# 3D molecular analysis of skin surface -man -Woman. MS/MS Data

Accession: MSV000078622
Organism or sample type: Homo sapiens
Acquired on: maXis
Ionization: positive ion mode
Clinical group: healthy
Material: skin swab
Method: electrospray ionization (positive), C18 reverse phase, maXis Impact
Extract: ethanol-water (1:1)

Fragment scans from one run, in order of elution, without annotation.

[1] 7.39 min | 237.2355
| ProductMz | abundance |
| ---: | ---: |
| 134.036 | 0.807 |
| 135.126 | 0.859 |
| 141.092 | 0.894 |
| 149.134 | 0.772 |
| 178.068 | 0.947 |
| 179.067 | 1.000 |
| 179.184 | 0.965 |
| 193.997 | 0.789 |
| 217.013 | 0.842 |
| 219.210 | 0.859 |

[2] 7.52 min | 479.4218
| ProductMz | abundance |
| ---: | ---: |
| 102.070 | 0.424 |
| 133.086 | 0.644 |
| 177.115 | 1.000 |
| 183.003 | 0.314 |
| 197.225 | 0.403 |
| 221.137 | 0.398 |
| 283.175 | 0.822 |
| 285.280 | 0.435 |
| 329.305 | 0.382 |
| 389.207 | 0.298 |

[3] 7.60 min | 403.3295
| ProductMz | abundance |
| ---: | ---: |
| 138.965 | 0.081 |
| 146.981 | 0.096 |
| 171.138 | 1.000 |
| 172.142 | 0.336 |
| 179.176 | 0.079 |
| 283.265 | 0.092 |
| 325.206 | 0.083 |
| 401.241 | 0.083 |
| 401.339 | 0.088 |
| 401.770 | 0.119 |

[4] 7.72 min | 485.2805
| ProductMz | abundance |
| ---: | ---: |
| 133.084 | 0.493 |
| 145.050 | 0.440 |
| 145.100 | 0.388 |
| 195.123 | 0.410 |
| 308.306 | 0.463 |
| 312.313 | 0.448 |
| 405.370 | 0.388 |
| 450.769 | 0.440 |
| 481.817 | 1.000 |
| 482.323 | 0.440 |

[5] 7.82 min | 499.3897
| ProductMz | abundance |
| ---: | ---: |
| 109.103 | 0.185 |
| 225.176 | 0.189 |
| 266.872 | 0.189 |
| 381.269 | 0.360 |
| 439.314 | 0.310 |
| 440.371 | 0.182 |
| 488.725 | 0.189 |
| 496.344 | 0.205 |
| 497.248 | 0.280 |
| 497.348 | 1.000 |

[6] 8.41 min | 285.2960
| ProductMz | abundance |
| ---: | ---: |
| 121.098 | 0.453 |
| 125.094 | 0.536 |
| 139.108 | 0.567 |
| 145.120 | 0.567 |
| 146.066 | 0.515 |
| 149.135 | 0.474 |
| 181.158 | 0.618 |
| 187.171 | 1.000 |
| 267.117 | 0.495 |
| 267.273 | 0.495 |

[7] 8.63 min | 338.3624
| ProductMz | abundance |
| ---: | ---: |
| 107.084 | 0.304 |
| 122.103 | 0.444 |
| 171.133 | 0.310 |
| 222.773 | 0.310 |
| 223.200 | 0.292 |
| 296.301 | 0.327 |
| 303.302 | 0.403 |
| 304.305 | 0.322 |
| 321.316 | 1.000 |
| 322.309 | 0.345 |

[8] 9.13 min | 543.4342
| ProductMz | abundance |
| ---: | ---: |
| 105.094 | 0.384 |
| 109.122 | 0.363 |
| 271.024 | 0.500 |
| 349.340 | 0.438 |
| 461.133 | 0.404 |
| 476.017 | 0.370 |
| 509.285 | 0.404 |
| 539.984 | 0.384 |
| 541.428 | 0.397 |
| 541.498 | 1.000 |

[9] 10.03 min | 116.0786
| ProductMz | abundance |
| ---: | ---: |
| 114.066 | 1.000 |

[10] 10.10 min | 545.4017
| ProductMz | abundance |
| ---: | ---: |
| 120.004 | 1.000 |
| 149.993 | 0.557 |
| 219.097 | 0.516 |
| 223.255 | 0.547 |
| 247.026 | 0.526 |
| 291.049 | 0.516 |
| 337.245 | 0.547 |
| 522.357 | 0.536 |
| 542.030 | 0.608 |
| 543.416 | 0.536 |
